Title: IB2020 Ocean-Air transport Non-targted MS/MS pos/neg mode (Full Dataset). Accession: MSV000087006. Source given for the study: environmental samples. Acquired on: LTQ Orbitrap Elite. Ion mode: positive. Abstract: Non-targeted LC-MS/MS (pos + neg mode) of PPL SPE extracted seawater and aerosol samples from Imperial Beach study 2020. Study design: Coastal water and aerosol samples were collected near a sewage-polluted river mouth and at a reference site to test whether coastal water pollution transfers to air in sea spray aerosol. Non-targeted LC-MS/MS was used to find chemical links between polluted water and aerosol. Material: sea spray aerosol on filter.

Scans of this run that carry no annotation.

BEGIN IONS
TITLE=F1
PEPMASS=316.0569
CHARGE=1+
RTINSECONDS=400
316.056 999
301.033 144
288.061 11
273.038 10
END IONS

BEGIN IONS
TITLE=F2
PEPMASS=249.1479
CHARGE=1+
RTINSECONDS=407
249.146 999
231.172 42
231.137 176
231.101 32
230.015 20
221.151 18
213.163 21
213.127 19
207.137 38
207.101 31
203.142 46
203.107 28
191.106 29
189.163 30
189.127 44
189.091 54
185.131 25
175.111 27
171.116 20
165.090 17
161.132 19
161.096 20
151.075 53
149.096 18
147.116 25
147.080 21
137.059 63
135.116 17
135.080 16
133.101 18
123.079 17
121.101 35
121.065 17
119.085 17
107.085 33
95.085 18
END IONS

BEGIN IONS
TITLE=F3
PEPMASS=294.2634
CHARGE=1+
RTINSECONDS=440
276.200 999
276.167 419
266.115 357
266.088 265
259.084 650
259.011 200
258.191 205
219.847 235
117.896 349
117.888 221
96.923 257
72.883 215
54.895 198
END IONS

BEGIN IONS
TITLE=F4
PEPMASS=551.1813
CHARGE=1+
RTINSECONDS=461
453.305 553
379.174 999
353.158 778
351.174 508
349.199 874
337.165 750
289.938 444
251.832 517
189.164 442
185.023 552
182.174 444
141.091 486
132.106 463
127.125 460
109.029 419
53.903 373
END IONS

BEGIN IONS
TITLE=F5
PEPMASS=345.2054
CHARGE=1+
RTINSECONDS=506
345.202 999
330.073 29
327.228 49
327.193 53
327.158 22
309.182 15
299.198 30
299.161 16
285.183 114
285.147 26
271.168 22
267.172 21
252.059 109
243.137 15
229.120 20
227.143 65
227.063 15
215.105 15
203.106 419
201.090 14
195.136 23
195.090 22
189.089 18
171.080 15
153.090 16
151.032 191
149.095 19
139.074 17
135.116 17
133.101 20
121.100 22
119.085 17
111.080 16
109.100 26
107.085 20
95.085 20
END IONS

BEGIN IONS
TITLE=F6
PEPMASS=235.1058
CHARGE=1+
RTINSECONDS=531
235.106 999
152.042 25
151.039 577
111.053 217
END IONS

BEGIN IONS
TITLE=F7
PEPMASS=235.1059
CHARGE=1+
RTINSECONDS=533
235.106 999
152.042 15
151.039 473
111.053 183
END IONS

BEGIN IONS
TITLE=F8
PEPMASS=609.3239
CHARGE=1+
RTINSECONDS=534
609.323 999
438.217 85
437.214 368
422.223 146
421.219 699
399.237 55
249.110 27
227.127 120
211.094 231
195.099 150
189.112 43
END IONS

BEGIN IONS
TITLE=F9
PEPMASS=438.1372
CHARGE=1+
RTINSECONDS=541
438.140 211
433.132 799
415.121 710
410.116 999
397.110 43
392.106 136
382.084 30
354.068 81
327.044 34
313.029 55
275.120 108
234.087 37
233.074 86
220.070 35
219.056 66
109.101 31
END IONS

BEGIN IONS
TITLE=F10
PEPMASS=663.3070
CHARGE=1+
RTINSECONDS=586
439.107 175
438.519 199
432.879 203
397.946 176
376.726 183
375.984 196
372.702 179
367.993 180
343.149 999
328.252 174
307.189 251
301.778 164
277.142 178
275.164 263
229.142 470
209.077 179
190.878 162
183.148 191
150.051 163
138.136 182
113.017 198
104.030 147
89.864 151
79.942 148
50.989 144
END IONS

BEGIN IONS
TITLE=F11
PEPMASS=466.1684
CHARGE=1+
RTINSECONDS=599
466.172 166
461.164 979
443.152 734
438.147 999
425.140 99
420.138 109
382.100 71
355.079 35
341.060 55
303.153 141
302.145 32
262.120 50
261.107 94
247.089 80
109.101 42
95.086 34
END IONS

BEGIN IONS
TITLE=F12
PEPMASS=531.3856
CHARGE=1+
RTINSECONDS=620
531.385 999
411.307 6
END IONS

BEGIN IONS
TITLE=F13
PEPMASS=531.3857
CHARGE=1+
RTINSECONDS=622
531.385 999
411.307 12
END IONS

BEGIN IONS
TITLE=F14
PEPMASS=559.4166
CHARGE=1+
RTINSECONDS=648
559.421 999
541.933 12
532.901 12
390.776 12
308.689 11
282.146 14
277.943 11
274.192 12
265.178 11
238.060 11
229.141 14
199.242 11
175.147 17
165.127 22
165.091 12
163.111 13
161.132 12
161.095 11
159.117 27
151.148 11
151.112 25
149.132 25
149.096 22
147.117 12
135.117 20
133.101 19
123.117 34
121.101 12
109.101 28
107.085 21
97.101 21
95.085 27
93.070 17
83.085 12
81.070 25
69.045 25
END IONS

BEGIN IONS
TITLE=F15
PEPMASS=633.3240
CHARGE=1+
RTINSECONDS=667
633.324 999
553.362 7
514.374 11
513.375 35
419.275 6
321.167 7
229.140 6
END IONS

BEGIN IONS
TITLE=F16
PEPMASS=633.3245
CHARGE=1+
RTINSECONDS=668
633.324 999
514.374 9
513.375 35
229.141 8
69.045 7
END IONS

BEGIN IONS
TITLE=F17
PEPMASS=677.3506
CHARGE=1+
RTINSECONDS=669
677.350 999
633.461 5
558.401 9
557.403 40
489.354 8
361.235 8
358.313 5
120.933 6
112.981 5
91.980 5
END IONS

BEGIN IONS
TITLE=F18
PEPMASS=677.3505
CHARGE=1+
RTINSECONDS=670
677.344 999
575.420 11
557.405 45
505.353 18
489.354 18
449.911 10
411.195 11
376.028 10
333.953 10
271.045 10
268.869 11
253.228 11
236.729 11
229.140 16
212.023 15
210.110 19
205.886 9
101.974 9
66.059 9
57.027 9
56.999 9
END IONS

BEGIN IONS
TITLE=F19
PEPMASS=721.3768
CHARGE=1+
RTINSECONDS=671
721.367 999
688.239 20
589.248 18
547.394 21
509.599 18
399.291 24
373.662 21
372.861 21
295.333 21
242.043 17
220.119 18
210.753 16
186.135 16
183.195 17
173.064 19
121.976 17
117.978 16
69.045 48
67.903 16
62.974 17
END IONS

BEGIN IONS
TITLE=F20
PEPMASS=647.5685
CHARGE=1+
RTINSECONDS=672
647.564 999
551.373 15
489.351 16
335.220 23
321.168 9
201.110 20
190.035 9
174.921 10
170.829 9
161.154 11
130.037 9
125.865 10
121.848 9
108.034 9
90.876 8
86.949 8
84.927 10
69.045 20
61.898 9
53.037 9
END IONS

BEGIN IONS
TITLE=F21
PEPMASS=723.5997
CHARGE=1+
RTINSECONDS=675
723.594 999
401.801 45
307.298 63
252.762 44
229.141 79
190.196 45
185.072 46
176.994 42
123.064 38
118.006 62
79.877 36
75.897 49
70.038 40
69.045 99
58.970 46
END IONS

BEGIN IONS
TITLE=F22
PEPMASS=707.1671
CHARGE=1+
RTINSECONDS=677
707.168 999
680.828 42
605.480 55
533.378 184
519.362 159
423.195 154
408.234 38
357.101 36
318.306 36
245.173 45
214.196 46
214.143 39
211.094 45
170.128 39
152.022 73
121.957 38
112.893 37
61.920 32
END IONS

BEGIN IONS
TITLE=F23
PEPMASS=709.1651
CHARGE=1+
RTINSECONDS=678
709.166 999
657.092 44
631.461 44
591.935 48
552.328 78
534.383 46
496.264 70
488.018 45
445.254 42
342.967 47
302.879 44
250.053 49
229.139 48
136.067 44
98.908 42
85.027 35
75.897 39
74.937 39
59.919 37
END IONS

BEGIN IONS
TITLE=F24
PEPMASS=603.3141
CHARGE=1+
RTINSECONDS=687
603.314 999
523.357 10
484.370 7
483.364 47
END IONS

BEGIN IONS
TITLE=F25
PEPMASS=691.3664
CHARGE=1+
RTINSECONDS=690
691.366 999
572.414 8
571.416 33
519.357 9
503.368 7
392.274 5
379.207 5
312.284 6
229.142 8
195.098 6
END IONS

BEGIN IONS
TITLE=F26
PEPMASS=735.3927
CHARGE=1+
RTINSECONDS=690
735.392 999
615.437 27
594.087 9
526.508 8
386.378 8
283.262 15
229.140 8
194.929 7
149.992 8
128.073 8
127.128 7
103.045 7
96.933 7
96.901 7
69.890 9
58.951 8
END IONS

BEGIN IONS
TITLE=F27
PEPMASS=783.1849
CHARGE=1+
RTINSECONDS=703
783.185 999
641.056 20
606.556 19
572.898 17
495.021 20
449.895 20
421.201 19
358.228 20
307.242 18
149.188 17
147.828 16
95.074 15
92.993 16
76.914 17
74.005 19
END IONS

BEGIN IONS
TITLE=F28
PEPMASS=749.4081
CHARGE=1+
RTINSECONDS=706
749.405 999
629.455 34
478.878 12
475.848 12
438.399 14
320.723 12
246.163 14
199.075 14
199.059 13
152.038 23
141.112 14
117.092 13
105.019 12
81.966 13
61.900 12
61.898 13
52.040 11
END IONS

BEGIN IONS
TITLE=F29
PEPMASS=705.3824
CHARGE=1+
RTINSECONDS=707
705.382 999
694.014 8
623.762 8
606.956 9
585.425 28
533.374 23
517.381 19
500.223 8
498.465 9
482.868 8
469.103 8
421.218 20
388.832 8
386.860 8
333.803 8
294.835 8
275.854 8
267.716 9
263.210 10
220.240 8
150.823 8
86.069 7
60.949 7
END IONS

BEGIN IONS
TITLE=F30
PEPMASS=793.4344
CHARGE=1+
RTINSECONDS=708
793.424 999
722.676 45
520.464 44
433.233 63
211.264 44
187.814 44
62.933 46
59.935 38
END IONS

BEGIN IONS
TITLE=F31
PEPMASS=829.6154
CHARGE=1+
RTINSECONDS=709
829.620 597
675.117 41
657.504 219
577.644 41
531.365 999
479.866 69
446.875 44
337.273 105
321.240 249
278.830 42
251.765 38
229.143 63
195.098 76
186.873 38
173.934 40
149.823 44
123.855 43
83.964 45
64.983 37
53.029 40
END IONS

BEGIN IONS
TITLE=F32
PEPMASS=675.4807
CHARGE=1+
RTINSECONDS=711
675.478 999
517.379 52
503.370 397
489.354 277
481.384 85
475.333 23
467.370 81
419.239 360
405.222 69
397.256 57
377.270 37
334.681 24
332.342 21
281.135 26
276.315 24
238.784 24
209.113 67
195.099 102
189.182 22
181.083 28
164.918 21
111.916 24
95.085 28
74.019 23
END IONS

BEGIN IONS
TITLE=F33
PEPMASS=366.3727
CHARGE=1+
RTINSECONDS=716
366.372 999
284.294 457
END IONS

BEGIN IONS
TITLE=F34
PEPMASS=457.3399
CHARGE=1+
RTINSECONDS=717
363.226 74
345.216 645
274.117 30
251.101 136
233.091 999
120.966 737
END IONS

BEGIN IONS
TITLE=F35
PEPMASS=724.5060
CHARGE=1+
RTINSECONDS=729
687.250 44
641.392 46
623.385 381
585.330 50
567.322 999
551.326 198
529.273 63
522.662 40
511.260 951
495.265 380
439.205 158
419.162 42
340.853 47
270.280 42
125.875 45
END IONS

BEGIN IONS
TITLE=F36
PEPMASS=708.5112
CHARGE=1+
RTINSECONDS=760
663.446 44
607.390 308
551.327 943
537.598 35
518.213 40
515.278 40
495.264 999
489.430 33
479.464 39
439.203 99
423.472 37
391.315 34
366.148 43
240.110 36
203.195 39
185.020 42
129.173 41
112.142 37
84.083 32
80.033 35
65.096 32
END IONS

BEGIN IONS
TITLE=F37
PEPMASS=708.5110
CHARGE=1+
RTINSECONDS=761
663.453 44
635.635 35
607.389 267
604.689 34
593.107 38
578.240 35
551.326 999
511.442 39
502.250 37
495.264 920
473.538 35
439.203 110
316.031 37
227.199 43
221.238 35
200.028 34
197.228 37
170.897 34
160.061 39
128.955 34
81.105 40
END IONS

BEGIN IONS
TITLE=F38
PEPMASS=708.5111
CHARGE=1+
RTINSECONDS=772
663.443 39
607.389 341
551.326 934
536.489 43
520.189 41
506.695 37
499.426 52
495.264 999
495.197 38
478.316 39
466.789 40
439.200 74
429.168 33
323.091 41
250.177 58
231.786 56
199.194 39
186.030 43
185.118 44
150.995 38
150.972 41
149.947 43
135.157 34
132.008 38
130.057 40
103.121 42
76.986 37
END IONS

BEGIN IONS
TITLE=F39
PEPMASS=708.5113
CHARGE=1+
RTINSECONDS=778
624.603 40
607.390 335
551.327 999
495.264 958
439.201 64
281.155 34
251.301 33
245.280 36
227.201 37
224.934 39
214.209 35
201.021 37
196.105 38
181.227 35
174.866 37
82.058 37
73.093 36
66.013 35
63.966 35
55.022 33
END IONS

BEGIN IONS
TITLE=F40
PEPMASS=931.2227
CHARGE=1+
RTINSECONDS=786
931.222 999
850.400 47
684.163 36
583.004 41
524.242 37
524.077 50
321.693 32
286.257 36
265.954 39
207.843 33
111.103 31
90.092 30
74.016 34
69.096 32
56.908 35
END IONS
